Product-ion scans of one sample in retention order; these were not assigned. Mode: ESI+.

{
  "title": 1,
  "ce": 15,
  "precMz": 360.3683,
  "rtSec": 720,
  "ions": [[67.0542, 20], [69.0692, 30], [91.0542, 219], [210.1392, 22], [214.1293, 28], [231.1166, 31], [254.2519, 36], [255.1251, 25], [268.3038, 332], [269.3071, 42], [269.3133, 70], [278.0801, 32], [345.9969, 31], [360.3691, 999]]
}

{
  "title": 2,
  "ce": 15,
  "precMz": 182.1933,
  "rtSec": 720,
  "ions": [[53.0397, 210], [83.0860, 381], [100.1182, 262], [141.1028, 289], [155.1166, 381], [170.1120, 276], [182.1915, 999]]
}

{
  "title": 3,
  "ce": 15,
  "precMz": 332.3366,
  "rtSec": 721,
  "ions": [[91.0550, 180], [92.0586, 18], [240.2727, 368], [241.2751, 48], [332.3363, 999]]
}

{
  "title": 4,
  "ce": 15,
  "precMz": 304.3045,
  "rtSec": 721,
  "ions": [[58.0639, 23], [91.0540, 85], [92.0612, 29], [111.0909, 35], [150.1216, 26], [187.0741, 63], [212.1416, 25], [212.2393, 559], [213.0561, 49], [213.2425, 77], [245.7327, 32], [248.9575, 36], [304.3054, 999]]
}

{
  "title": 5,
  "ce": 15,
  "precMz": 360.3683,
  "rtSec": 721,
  "ions": [[91.0547, 118], [177.1054, 43], [195.0934, 27], [202.0794, 48], [211.1360, 32], [254.2857, 28], [268.3037, 338], [268.9266, 22], [269.3019, 32], [269.7516, 29], [270.2436, 80], [295.1382, 27], [351.3160, 107], [360.3670, 999]]
}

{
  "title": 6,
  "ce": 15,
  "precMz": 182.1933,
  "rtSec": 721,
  "ions": [[69.0429, 852], [81.0702, 558], [100.1138, 936], [110.0743, 940], [133.0923, 999]]
}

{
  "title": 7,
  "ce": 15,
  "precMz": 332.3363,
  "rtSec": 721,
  "ions": [[91.0549, 187], [92.0586, 26], [240.2724, 508], [241.2749, 77], [332.3366, 999]]
}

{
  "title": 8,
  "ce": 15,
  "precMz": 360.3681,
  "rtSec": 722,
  "ions": [[72.0816, 21], [91.0549, 292], [173.1127, 49], [254.2509, 21], [268.3056, 478], [269.3026, 59], [269.3092, 45], [271.1498, 20], [278.0637, 28], [360.3689, 999]]
}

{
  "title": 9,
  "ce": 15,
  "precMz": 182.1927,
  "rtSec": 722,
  "ions": [[83.0870, 149], [91.0556, 202], [104.0721, 149], [124.0760, 318], [147.0520, 159], [153.1147, 436], [182.1917, 999]]
}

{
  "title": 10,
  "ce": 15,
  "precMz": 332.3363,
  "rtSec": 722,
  "ions": [[91.0556, 175], [92.0574, 20], [240.2727, 486], [241.2754, 74], [242.2788, 30], [332.3365, 999]]
}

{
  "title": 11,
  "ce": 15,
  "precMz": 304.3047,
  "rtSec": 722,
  "ions": [[58.0639, 20], [65.0386, 21], [91.0553, 417], [147.8566, 29], [148.0986, 33], [152.0694, 41], [173.9958, 19], [212.2393, 444], [213.2429, 158], [213.2495, 24], [245.2055, 27], [252.9683, 38], [266.9988, 28], [304.3051, 999]]
}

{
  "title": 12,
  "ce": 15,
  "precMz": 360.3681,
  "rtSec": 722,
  "ions": [[91.0534, 202], [127.0959, 16], [183.0892, 29], [186.1319, 17], [211.2083, 21], [228.1640, 20], [248.2094, 18], [252.0186, 36], [268.3044, 301], [269.3069, 42], [269.3136, 42], [309.8199, 13], [360.3699, 999]]
}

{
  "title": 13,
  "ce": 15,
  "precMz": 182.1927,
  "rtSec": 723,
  "ions": [[128.0636, 999], [153.1152, 715], [182.1930, 799]]
}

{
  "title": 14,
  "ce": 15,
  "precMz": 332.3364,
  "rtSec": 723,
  "ions": [[91.0546, 125], [240.2720, 478], [241.2750, 97], [332.3364, 999]]
}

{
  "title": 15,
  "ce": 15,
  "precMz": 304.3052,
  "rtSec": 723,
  "ions": [[91.0561, 200], [96.0812, 34], [135.0955, 36], [186.9640, 89], [195.1176, 28], [204.1596, 35], [212.2407, 669], [213.2448, 102], [244.2141, 46], [255.7435, 29], [304.3051, 999]]
}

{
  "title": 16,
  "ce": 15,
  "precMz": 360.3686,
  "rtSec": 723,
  "ions": [[91.0549, 231], [97.0643, 46], [193.1355, 43], [207.1761, 23], [209.0823, 75], [228.2079, 30], [236.1395, 27], [268.3023, 532], [269.2968, 26], [269.3106, 72], [271.3262, 22], [271.7260, 42], [343.0231, 43], [360.3686, 999]]
}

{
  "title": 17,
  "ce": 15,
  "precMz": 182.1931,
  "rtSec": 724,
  "ions": [[100.1127, 459], [102.9254, 737], [107.0735, 573], [140.0597, 229], [182.1924, 999]]
}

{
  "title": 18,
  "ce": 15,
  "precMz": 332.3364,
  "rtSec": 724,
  "ions": [[91.0550, 142], [240.2719, 493], [241.2762, 69], [332.3366, 999]]
}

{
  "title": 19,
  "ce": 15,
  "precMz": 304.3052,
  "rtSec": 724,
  "ions": [[91.0556, 293], [117.0351, 41], [117.0712, 39], [148.1145, 71], [206.8596, 85], [212.2412, 365], [213.2379, 32], [213.2452, 67], [224.9236, 25], [232.0392, 59], [232.1794, 26], [246.2366, 24], [250.0688, 41], [304.3050, 999]]
}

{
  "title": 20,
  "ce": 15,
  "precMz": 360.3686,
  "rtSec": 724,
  "ions": [[58.0655, 39], [91.0556, 256], [107.0498, 35], [134.0968, 26], [244.1458, 31], [254.1496, 17], [268.2964, 112], [268.3057, 312], [269.3042, 31], [269.3135, 61], [271.2542, 20], [315.3428, 20], [325.2214, 33], [360.3694, 999]]
}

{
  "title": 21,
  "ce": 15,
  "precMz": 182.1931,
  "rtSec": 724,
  "ions": [[98.9737, 171], [100.1151, 333], [112.0536, 186], [153.1569, 203], [182.1920, 999]]
}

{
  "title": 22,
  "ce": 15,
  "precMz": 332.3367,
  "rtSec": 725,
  "ions": [[91.0546, 173], [225.8653, 27], [230.0101, 25], [240.2710, 511], [241.2762, 99], [332.3362, 999]]
}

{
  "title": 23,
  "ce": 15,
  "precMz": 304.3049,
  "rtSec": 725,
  "ions": [[79.9446, 21], [91.0543, 221], [141.9925, 21], [144.0098, 26], [195.0202, 27], [202.0817, 21], [206.9949, 21], [207.1682, 27], [212.2398, 463], [213.2372, 20], [213.2449, 49], [277.1934, 23], [294.6851, 27], [304.3044, 999]]
}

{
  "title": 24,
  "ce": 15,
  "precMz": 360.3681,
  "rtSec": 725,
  "ions": [[91.0557, 153], [93.0560, 22], [104.0702, 29], [137.1179, 19], [207.1785, 20], [255.1008, 17], [268.3044, 279], [268.7769, 17], [268.9325, 19], [269.3077, 56], [270.3119, 29], [330.3290, 38], [331.6873, 28], [360.3695, 999]]
}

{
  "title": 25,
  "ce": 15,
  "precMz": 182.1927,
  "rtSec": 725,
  "ions": [[122.7914, 400], [124.0248, 621], [124.0856, 577], [165.4177, 333], [166.7602, 466], [182.1945, 999]]
}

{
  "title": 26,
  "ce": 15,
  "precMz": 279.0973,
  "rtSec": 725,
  "ions": [[154.0812, 44], [160.9451, 77], [171.0400, 73], [173.0519, 164], [183.0396, 76], [185.0958, 54], [195.8587, 109], [199.0330, 44], [200.0518, 67], [200.0920, 79], [201.0491, 999], [202.0528, 211], [220.8644, 41], [279.0966, 515]]
}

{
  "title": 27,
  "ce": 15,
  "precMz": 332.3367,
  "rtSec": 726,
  "ions": [[91.0546, 216], [92.0579, 25], [240.2717, 554], [241.2749, 74], [332.3359, 999]]
}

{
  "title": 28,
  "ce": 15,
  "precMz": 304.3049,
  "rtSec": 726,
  "ions": [[58.0639, 24], [91.0547, 283], [92.0570, 46], [136.1142, 24], [161.1232, 38], [186.9157, 23], [205.0254, 36], [212.2406, 460], [213.9124, 53], [213.9775, 30], [226.8125, 107], [231.1947, 29], [250.2593, 25], [304.3034, 999]]
}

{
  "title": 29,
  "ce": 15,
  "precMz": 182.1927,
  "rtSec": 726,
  "ions": [[165.1022, 411], [165.1084, 999], [169.0872, 367]]
}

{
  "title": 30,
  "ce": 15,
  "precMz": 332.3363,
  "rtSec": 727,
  "ions": [[91.0551, 237], [240.2718, 623], [241.2744, 70], [332.3368, 999]]
}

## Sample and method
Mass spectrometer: Waters SYNAPT G2-S
